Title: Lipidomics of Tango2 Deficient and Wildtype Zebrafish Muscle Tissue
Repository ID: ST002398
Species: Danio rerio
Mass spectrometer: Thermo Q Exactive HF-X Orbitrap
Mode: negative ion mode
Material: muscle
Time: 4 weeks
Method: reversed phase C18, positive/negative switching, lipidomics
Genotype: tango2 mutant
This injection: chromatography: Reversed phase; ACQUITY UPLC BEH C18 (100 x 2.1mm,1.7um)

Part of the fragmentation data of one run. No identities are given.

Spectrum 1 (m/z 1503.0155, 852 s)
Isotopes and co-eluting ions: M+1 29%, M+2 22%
709.4668 ... 365
305.2472 ... 300
291.2906 ... 162
281.2462 ... 277
280.2380 ... 289
279.2342 ... 724
216.4916 ... 157
192.9301 ... 146
185.3392 ... 190
163.5045 ... 177
152.9952 ... 999

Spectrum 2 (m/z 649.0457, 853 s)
649.0461 ... 999
629.0411 ... 38
580.0493 ... 25
546.1600 ... 12
469.1735 ... 12
435.0237 ... 170
387.0253 ... 22
367.0181 ... 21
347.0125 ... 18
213.0146 ... 37
200.8943 ... 11
185.1160 ... 10
152.1897 ... 12
124.0040 ... 12
60.9448 ... 23

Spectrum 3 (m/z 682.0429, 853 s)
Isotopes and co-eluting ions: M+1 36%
682.0429 ... 386
650.0557 ... 100
523.9979 ... 46
453.0334 ... 999
452.7970 ... 45
301.7033 ... 117
229.0094 ... 75
213.0137 ... 354
143.0108 ... 181
126.9809 ... 41
68.9096 ... 42
60.9507 ... 58
60.9478 ... 56

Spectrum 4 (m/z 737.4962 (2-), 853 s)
928.6821 ... 25
415.2280 ... 98
413.2096 ... 28
309.2784 ... 59
308.2674 ... 25
307.2641 ... 202
306.2498 ... 51
305.2492 ... 306
303.2309 ... 28
282.2517 ... 122
281.2490 ... 709
280.2363 ... 162
279.2335 ... 999
278.2189 ... 44
277.2173 ... 215
255.2315 ... 48
218.8881 ... 91
152.9954 ... 309

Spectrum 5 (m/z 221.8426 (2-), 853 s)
221.8425 ... 999
219.8459 ... 13
218.8851 ... 9
204.8835 ... 15
203.8753 ... 10
203.8323 ... 26
202.8878 ... 11
186.8734 ... 11
184.8768 ... 8
176.9053 ... 7
176.8365 ... 68
162.8385 ... 85
154.9919 ... 7
118.8990 ... 6
115.9201 ... 5
99.9247 ... 6
60.9451 ... 6

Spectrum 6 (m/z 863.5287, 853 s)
346.8069 ... 532
213.0139 ... 999
60.9419 ... 910

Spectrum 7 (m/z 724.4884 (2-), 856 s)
1406.7555 ... 18
701.9099 ... 27
630.0771 ... 16
417.2402 ... 29
415.2259 ... 70
413.2102 ... 32
305.2453 ... 20
303.2367 ... 14
282.2527 ... 130
281.2492 ... 999
280.2363 ... 121
279.2336 ... 945
278.2191 ... 40
277.2176 ... 317
253.2157 ... 27
209.0220 ... 14
152.9953 ... 271
138.2015 ... 18

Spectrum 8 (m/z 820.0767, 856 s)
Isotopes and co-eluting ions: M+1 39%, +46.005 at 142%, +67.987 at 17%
820.0798 ... 999
709.4688 ... 425
539.0529 ... 127
301.7100 ... 474
79.0420 ... 141
60.9514 ... 370

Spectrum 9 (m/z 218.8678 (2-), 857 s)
209.6408 ... 161
202.8876 ... 177
201.8795 ... 220
201.8342 ... 408
199.0170 ... 173
199.0003 ... 709
198.9820 ... 813
190.9920 ... 361
184.8761 ... 274
178.9926 ... 666
175.0367 ... 316
174.9899 ... 974
172.8832 ... 267
170.9872 ... 448
160.8416 ... 999
158.8927 ... 345
132.9893 ... 247
61.9873 ... 287

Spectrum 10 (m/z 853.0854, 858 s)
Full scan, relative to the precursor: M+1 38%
853.0878 ... 999
251.7029 ... 109
219.4676 ... 311
213.0140 ... 235
208.2349 ... 122
178.6567 ... 101
60.5837 ... 188

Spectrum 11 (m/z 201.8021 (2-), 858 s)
219.8456 ... 30
201.8020 ... 829
166.8328 ... 320
164.8357 ... 999
159.8931 ... 43
141.8679 ... 13

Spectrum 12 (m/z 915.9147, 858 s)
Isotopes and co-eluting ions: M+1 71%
915.9167 ... 999
773.4394 ... 210
701.6771 ... 296
629.7479 ... 218
161.0442 ... 163
103.9175 ... 166

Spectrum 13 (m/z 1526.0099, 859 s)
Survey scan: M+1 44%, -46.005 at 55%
1081.1243 ... 158
848.1116 ... 147
710.0444 ... 374
415.2252 ... 244
327.7635 ... 173
327.7234 ... 160
327.0895 ... 142
281.2473 ... 529
280.2376 ... 194
279.2332 ... 999
170.6507 ... 143
152.9952 ... 847
146.3284 ... 160

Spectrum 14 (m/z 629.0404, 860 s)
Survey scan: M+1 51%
629.0397 ... 999
609.0334 ... 19
501.0110 ... 17
347.0109 ... 18
218.1338 ... 61
51.9495 ... 13

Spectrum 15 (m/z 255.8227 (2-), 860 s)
255.8231 ... 15
219.8455 ... 999
219.0678 ... 12
217.8506 ... 21
201.8351 ... 18
112.9848 ... 20

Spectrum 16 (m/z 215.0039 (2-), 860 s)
197.1187 ... 228
195.0066 ... 167
194.9878 ... 771
182.8588 ... 775
174.9993 ... 98
171.1034 ... 108
167.0088 ... 74
166.9923 ... 468
164.9963 ... 110
159.0424 ... 145
157.8630 ... 246
153.1278 ... 172
128.9958 ... 182
126.8808 ... 79
125.8723 ... 999
116.9952 ... 93
69.2981 ... 72
60.9439 ... 154

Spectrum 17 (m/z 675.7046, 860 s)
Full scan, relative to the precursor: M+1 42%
675.7037 ... 999
335.4799 ... 69
262.6973 ... 71
219.0814 ... 256
118.0340 ... 61
96.4560 ... 76
75.7585 ... 69
69.3588 ... 67
68.7506 ... 66

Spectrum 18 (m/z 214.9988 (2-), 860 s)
219.0705 ... 284
197.1181 ... 108
195.0064 ... 190
194.9873 ... 939
182.8596 ... 999
175.0010 ... 88
171.1020 ... 143
166.9922 ... 452
159.0426 ... 124
157.8624 ... 242
153.1278 ... 182
128.9949 ... 240
125.8725 ... 931
120.6398 ... 90
87.0586 ... 81
85.4959 ... 80
78.9178 ... 92
60.5911 ... 122

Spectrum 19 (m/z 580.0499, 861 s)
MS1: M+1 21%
580.0504 ... 999
560.0419 ... 20
559.0356 ... 17
511.0344 ... 7
491.0439 ... 16
367.0345 ... 96
258.0380 ... 6
60.9529 ... 13
60.9495 ... 11

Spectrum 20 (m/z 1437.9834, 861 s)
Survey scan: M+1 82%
1054.7688 ... 205
772.0382 ... 215
753.1988 ... 240
714.3741 ... 187
624.4810 ... 237
378.0763 ... 203
281.2477 ... 513
279.2341 ... 974
277.2145 ... 388
267.2319 ... 536
152.9951 ... 999

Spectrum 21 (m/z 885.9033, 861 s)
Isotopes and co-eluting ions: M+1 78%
885.9070 ... 999
701.9050 ... 135
668.2647 ... 110
614.8573 ... 97
317.1493 ... 103
301.7102 ... 173
241.0120 ... 134
178.8240 ... 107
152.9958 ... 119

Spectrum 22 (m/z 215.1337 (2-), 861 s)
219.0585 ... 275
197.1181 ... 88
195.0069 ... 181
194.9875 ... 624
182.8598 ... 766
171.1016 ... 79
166.9925 ... 369
159.0425 ... 113
157.8633 ... 285
153.1290 ... 152
128.9951 ... 220
125.8724 ... 999
121.1111 ... 64
116.9952 ... 136
60.8606 ... 57
60.5913 ... 71
55.0178 ... 58

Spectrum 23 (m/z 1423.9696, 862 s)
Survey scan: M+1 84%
1354.4337 ... 165
837.0997 ... 146
415.2267 ... 234
389.2073 ... 193
281.2486 ... 788
279.2350 ... 999
277.2160 ... 516
255.2311 ... 376
253.2152 ... 606
218.0822 ... 779
152.9954 ... 825
115.8810 ... 143

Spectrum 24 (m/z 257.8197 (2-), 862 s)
257.8195 ... 25
221.8424 ... 999
219.8455 ... 449
218.0585 ... 11
203.8319 ... 18

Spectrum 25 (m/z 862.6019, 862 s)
834.4925 ... 445
709.1702 ... 999
460.3631 ... 396
435.0233 ... 467
213.0144 ... 639
60.9519 ... 902

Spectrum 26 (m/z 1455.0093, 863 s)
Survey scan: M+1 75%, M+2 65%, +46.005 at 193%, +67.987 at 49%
1295.7493 ... 144
709.3228 ... 200
709.1859 ... 284
416.2269 ... 151
415.2238 ... 162
390.2015 ... 126
301.7082 ... 506
283.2581 ... 177
282.2509 ... 243
281.2469 ... 692
280.2357 ... 610
279.2333 ... 999
152.9949 ... 689

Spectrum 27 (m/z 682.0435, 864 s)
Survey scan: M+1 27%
682.0444 ... 513
650.0518 ... 103
633.0985 ... 44
453.0337 ... 999
213.0146 ... 393
143.0108 ... 157
71.0123 ... 38
60.9446 ... 93
60.9403 ... 55

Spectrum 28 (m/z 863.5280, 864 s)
701.5750 ... 855
619.4832 ... 386
213.0130 ... 757
212.9804 ... 401
60.9455 ... 999

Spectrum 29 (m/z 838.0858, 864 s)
838.0797 ... 971
701.6156 ... 588
627.4774 ... 289
379.4499 ... 341
301.7021 ... 999
283.2654 ... 866
151.9444 ... 283
88.0798 ... 295
78.9579 ... 345
60.9421 ... 727

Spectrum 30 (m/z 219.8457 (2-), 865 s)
219.8455 ... 999
202.8873 ... 17
201.8792 ... 10
201.8346 ... 28
184.8760 ... 12
174.8418 ... 6
160.8416 ... 59
159.8933 ... 7
60.9436 ... 6

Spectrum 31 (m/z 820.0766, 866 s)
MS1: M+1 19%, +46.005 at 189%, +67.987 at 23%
820.0713 ... 999
701.5740 ... 145
700.7940 ... 111
281.2481 ... 189
159.1668 ... 103
114.9927 ... 108
97.8577 ... 94
60.9488 ... 286

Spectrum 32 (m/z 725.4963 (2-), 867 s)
417.2406 ... 39
415.2233 ... 88
336.9368 ... 19
320.6028 ... 23
282.2523 ... 173
281.2491 ... 999
280.2372 ... 146
279.2335 ... 767
278.2175 ... 26
277.2154 ... 82
255.2308 ... 28
247.3338 ... 20
218.9685 ... 104
152.9952 ... 208
126.6068 ... 17

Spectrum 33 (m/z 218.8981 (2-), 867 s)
202.8868 ... 165
201.8348 ... 408
199.0184 ... 183
199.0002 ... 767
198.9814 ... 625
190.9922 ... 339
184.8759 ... 213
178.9927 ... 599
174.9899 ... 999
172.8840 ... 212
170.9875 ... 386
160.8418 ... 692
158.8929 ... 191
154.9926 ... 221
142.8980 ... 262
132.9900 ... 235
61.9874 ... 239
60.5943 ... 175

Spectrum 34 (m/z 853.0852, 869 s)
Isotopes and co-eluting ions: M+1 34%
853.0844 ... 999
507.4993 ... 73
339.7164 ... 87
218.9872 ... 180
218.9620 ... 255
213.0151 ... 198
85.9884 ... 65

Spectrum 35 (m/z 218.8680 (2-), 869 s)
201.8350 ... 508
199.0174 ... 213
198.9990 ... 881
198.9815 ... 752
190.9935 ... 378
178.9926 ... 611
175.0370 ... 261
174.9899 ... 999
172.8836 ... 236
170.9868 ... 525
160.8417 ... 989
158.8938 ... 212
97.3576 ... 162
61.9871 ... 353
51.0442 ... 157
50.1255 ... 178

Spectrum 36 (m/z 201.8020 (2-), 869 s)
219.8456 ... 14
201.8019 ... 845
166.8327 ... 309
164.8357 ... 999
159.8931 ... 43
141.8674 ... 15

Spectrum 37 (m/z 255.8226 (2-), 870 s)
255.8215 ... 17
219.8455 ... 999
217.8500 ... 16
215.0064 ... 37
201.8340 ... 11
112.9847 ... 14

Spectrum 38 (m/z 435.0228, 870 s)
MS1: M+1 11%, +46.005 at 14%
435.0233 ... 999
415.0189 ... 27
395.0041 ... 13
374.9925 ... 10
347.0113 ... 21
327.0077 ... 21
307.0002 ... 6
206.1461 ... 5
152.9951 ... 12
60.9456 ... 14

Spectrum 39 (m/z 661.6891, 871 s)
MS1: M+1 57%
661.6886 ... 999
448.7006 ... 87
310.0742 ... 69
273.2266 ... 76
70.9165 ... 72

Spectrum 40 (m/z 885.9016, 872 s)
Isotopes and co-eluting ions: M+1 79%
885.9019 ... 848
822.3490 ... 452
364.0193 ... 396
310.0095 ... 355
304.9716 ... 433
241.0131 ... 412
219.0819 ... 999
219.0574 ... 662
204.1051 ... 380

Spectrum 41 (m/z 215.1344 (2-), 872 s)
219.0890 ... 118
219.0634 ... 157
204.3645 ... 54
197.1180 ... 84
195.0073 ... 170
194.9876 ... 591
182.8597 ... 539
171.1027 ... 80
167.0078 ... 54
166.9924 ... 320
159.0428 ... 93
157.8623 ... 330
153.1279 ... 129
128.9952 ... 209
126.8806 ... 93
125.8724 ... 999
116.9951 ... 141
60.5923 ... 85

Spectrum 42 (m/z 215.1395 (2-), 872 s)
219.0697 ... 184
219.0353 ... 105
195.0070 ... 179
194.9875 ... 725
182.8591 ... 725
171.1024 ... 175
167.0076 ... 90
166.9927 ... 475
164.9946 ... 90
159.0423 ... 105
157.8624 ... 382
157.8495 ... 86
153.1277 ... 159
128.9949 ... 133
126.8807 ... 108
125.8724 ... 999
111.2105 ... 83
78.9181 ... 82

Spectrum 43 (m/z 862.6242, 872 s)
724.6736 ... 383
701.9399 ... 766
321.2823 ... 435
237.8961 ... 372
217.1845 ... 358
213.0147 ... 999
100.9577 ... 355
60.9430 ... 804
60.9400 ... 396

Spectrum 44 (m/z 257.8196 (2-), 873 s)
257.8194 ... 24
221.8424 ... 999
219.8455 ... 442
203.8316 ... 14

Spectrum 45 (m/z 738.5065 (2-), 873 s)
811.9092 ... 35
702.1102 ... 42
434.2890 ... 36
415.2248 ... 87
309.2818 ... 152
308.2669 ... 43
307.2657 ... 294
305.2469 ... 139
303.2316 ... 39
282.2524 ... 180
281.2491 ... 999
280.2341 ... 142
279.2334 ... 891
279.2021 ... 48
277.2181 ... 231
255.2320 ... 75
152.9953 ... 344
146.4420 ... 41

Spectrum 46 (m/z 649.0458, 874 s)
649.0462 ... 999
629.0383 ... 29
580.0518 ... 20
521.0231 ... 18
436.0303 ... 13
435.0228 ... 212
429.7545 ... 12
387.0276 ... 11
367.0199 ... 23
347.0130 ... 23
213.0157 ... 19
60.9457 ... 25

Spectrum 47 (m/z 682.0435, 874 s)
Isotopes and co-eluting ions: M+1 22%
682.0431 ... 474
650.0519 ... 109
453.0338 ... 999
239.0113 ... 60
229.0100 ... 51
213.0138 ... 358
143.0107 ... 237
125.1521 ... 45
92.9949 ... 49
60.9461 ... 124

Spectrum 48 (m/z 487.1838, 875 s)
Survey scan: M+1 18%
487.1837 ... 625
446.9953 ... 84
399.3835 ... 78
259.1067 ... 999
148.0261 ... 86
129.9099 ... 62
73.0397 ... 752
71.0894 ... 63
69.0783 ... 72
60.9467 ... 194

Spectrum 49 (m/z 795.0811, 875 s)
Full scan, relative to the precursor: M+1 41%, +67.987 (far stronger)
795.0732 ... 999
701.7718 ... 358
589.7109 ... 250
490.1135 ... 268
489.4583 ... 262
436.0619 ... 255
233.7702 ... 274
201.8887 ... 227
60.9435 ... 536
60.9405 ... 284

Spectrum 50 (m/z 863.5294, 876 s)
708.9504 ... 773
702.5995 ... 451
571.4157 ... 331
541.2587 ... 376
301.7095 ... 999
298.1077 ... 338
278.7373 ... 391
213.0139 ... 792
196.2059 ... 320
60.9518 ... 513
60.9487 ... 467

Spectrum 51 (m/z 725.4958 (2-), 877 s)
955.1211 ... 14
701.5040 ... 19
417.2392 ... 38
416.2289 ... 18
415.2271 ... 88
361.0207 ... 13
305.2463 ... 28
282.2526 ... 150
282.2212 ... 13
281.2491 ... 999
280.2370 ... 126
279.2335 ... 733
278.2203 ... 28
277.2189 ... 100
256.2353 ... 20
255.2338 ... 85
216.9850 ... 14
152.9953 ... 247

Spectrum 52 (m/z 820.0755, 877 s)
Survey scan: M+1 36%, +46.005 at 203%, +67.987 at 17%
820.0778 ... 999
701.5909 ... 164
424.0065 ... 167
127.9372 ... 129
60.9444 ... 260

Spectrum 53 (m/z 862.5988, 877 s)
701.7905 ... 487
213.0154 ... 551
199.7821 ... 453
125.0894 ... 456
60.9452 ... 575
60.9422 ... 999

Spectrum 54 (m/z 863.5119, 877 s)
770.1948 ... 324
709.1885 ... 999
709.0521 ... 382
390.6838 ... 347
311.8434 ... 334
213.0152 ... 647
95.9758 ... 307
60.9521 ... 772

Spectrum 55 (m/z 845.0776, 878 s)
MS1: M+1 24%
845.0747 ... 799
525.4056 ... 372
522.7632 ... 340
452.8329 ... 344
317.8185 ... 342
262.0529 ... 326
60.9483 ... 999

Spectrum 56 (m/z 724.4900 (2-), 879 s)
739.0100 ... 35
701.4112 ... 60
417.2430 ... 42
415.2259 ... 84
395.9790 ... 34
391.2259 ... 40
301.7091 ... 66
282.2514 ... 103
281.2491 ... 999
281.2164 ... 53
280.2361 ... 113
279.2335 ... 726
279.2013 ... 45
278.2188 ... 37
277.2174 ... 237
255.2326 ... 174
185.7216 ... 34
152.9951 ... 273

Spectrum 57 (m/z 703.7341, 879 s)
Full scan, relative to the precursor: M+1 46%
703.7349 ... 999
701.3809 ... 151
583.9247 ... 89
375.2305 ... 131
301.7088 ... 191
267.0937 ... 95
239.2381 ... 201
78.9581 ... 260
60.9417 ... 231

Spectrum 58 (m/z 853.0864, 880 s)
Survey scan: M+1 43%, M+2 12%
853.0881 ... 999
538.3720 ... 91
287.0878 ... 84
254.8088 ... 93
213.0151 ... 199
122.0743 ... 80

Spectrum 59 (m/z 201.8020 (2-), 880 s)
219.8453 ... 38
201.8019 ... 879
166.8327 ... 309
164.8356 ... 999
159.8934 ... 35
141.8677 ... 14

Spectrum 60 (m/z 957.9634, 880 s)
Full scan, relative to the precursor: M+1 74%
957.9528 ... 999
702.8577 ... 311
689.1440 ... 298
666.7604 ... 276
237.8471 ... 257
147.8282 ... 278
68.8861 ... 228

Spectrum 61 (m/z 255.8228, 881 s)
255.8223 ... 17
219.8455 ... 999
217.8495 ... 15
215.0175 ... 24
214.9912 ... 11
112.9849 ... 18

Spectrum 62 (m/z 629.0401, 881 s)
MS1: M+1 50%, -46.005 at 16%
629.0393 ... 999
609.0315 ... 25
521.0180 ... 17
416.0268 ... 19
60.9480 ... 21
51.9335 ... 13

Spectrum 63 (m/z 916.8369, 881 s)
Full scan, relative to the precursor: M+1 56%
398.7217 ... 96
281.2492 ... 208
224.8028 ... 91
215.9071 ... 999

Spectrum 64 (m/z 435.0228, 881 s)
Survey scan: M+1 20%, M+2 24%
435.0233 ... 999
415.0159 ... 20
395.0056 ... 11
367.0206 ... 8
347.0118 ... 23
327.0051 ... 24
152.9948 ... 9
60.9516 ... 12

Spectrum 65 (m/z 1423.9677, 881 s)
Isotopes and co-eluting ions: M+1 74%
708.3869 ... 572
595.2380 ... 296
545.1874 ... 283
479.9023 ... 268
318.8340 ... 328
281.2466 ... 681
279.2315 ... 999
255.2309 ... 532
253.2155 ... 685
210.8739 ... 242
208.8590 ... 247
152.9953 ... 853

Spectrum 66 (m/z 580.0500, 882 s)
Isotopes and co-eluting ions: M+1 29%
580.0504 ... 999
560.0439 ... 17
559.0366 ... 16
511.0466 ... 11
491.0445 ... 10
367.0356 ... 93
247.8674 ... 6
224.0170 ... 7
79.0625 ... 6
60.9470 ... 14

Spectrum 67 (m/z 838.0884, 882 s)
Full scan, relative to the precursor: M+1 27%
838.0800 ... 571
703.2216 ... 390
703.1012 ... 512
634.7278 ... 258
577.3174 ... 276
528.0886 ... 287
395.8098 ... 322
301.7047 ... 999
283.2651 ... 587
152.8555 ... 246
128.8247 ... 245
60.9487 ... 257
60.9455 ... 709
60.0607 ... 255

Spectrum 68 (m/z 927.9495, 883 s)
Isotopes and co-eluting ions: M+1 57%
927.9512 ... 999
631.5095 ... 138
470.1107 ... 148
219.0821 ... 486
152.9963 ... 142

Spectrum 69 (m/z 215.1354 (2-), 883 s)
225.8552 ... 77
197.1184 ... 157
195.0065 ... 169
194.9875 ... 511
182.8600 ... 609
171.1023 ... 122
169.2435 ... 82
166.9919 ... 386
159.0421 ... 131
157.8625 ... 235
153.1278 ... 145
128.9959 ... 190
125.8725 ... 999
100.4128 ... 80
78.9181 ... 77
64.3561 ... 78
60.9496 ... 141
51.3861 ... 79

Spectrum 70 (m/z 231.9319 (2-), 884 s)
218.9237 ... 123
187.9415 ... 658
186.9339 ... 470
175.9414 ... 961
157.9305 ... 115
147.9462 ... 135
144.9229 ... 312
143.9514 ... 495
142.9433 ... 329
129.9356 ... 302
127.8694 ... 106
116.9277 ... 514
115.9198 ... 630
113.9405 ... 93
100.9326 ... 387
99.9249 ... 999
85.9456 ... 72
84.9378 ... 223

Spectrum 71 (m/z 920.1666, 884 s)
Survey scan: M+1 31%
920.1548 ... 99
301.6544 ... 138
266.1688 ... 77
243.3984 ... 87
215.3277 ... 245
215.3012 ... 999
159.4388 ... 74
107.6746 ... 86
97.2515 ... 85
87.2193 ... 85
84.1115 ... 82

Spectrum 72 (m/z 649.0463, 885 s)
649.0457 ... 999
629.0381 ... 28
580.0490 ... 30
521.0193 ... 14
481.0077 ... 12
435.0233 ... 190
387.0254 ... 12
367.0187 ... 15
366.2286 ... 10
347.0115 ... 28
327.0071 ... 13
314.6917 ... 10
288.8159 ... 11
213.0153 ... 20
110.9180 ... 11
100.9925 ... 11
60.9476 ... 11
60.9446 ... 19

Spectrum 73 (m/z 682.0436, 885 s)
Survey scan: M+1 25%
682.0422 ... 418
675.2719 ... 43
650.0535 ... 96
453.0339 ... 999
345.9026 ... 41
239.0130 ... 64
213.0138 ... 391
143.0105 ... 195
60.9456 ... 97

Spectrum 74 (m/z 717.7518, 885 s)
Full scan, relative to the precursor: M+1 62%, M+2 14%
717.7525 ... 999
433.4370 ... 62
255.2336 ... 158
253.2518 ... 68
78.9583 ... 69
71.9007 ... 60
59.9246 ... 57
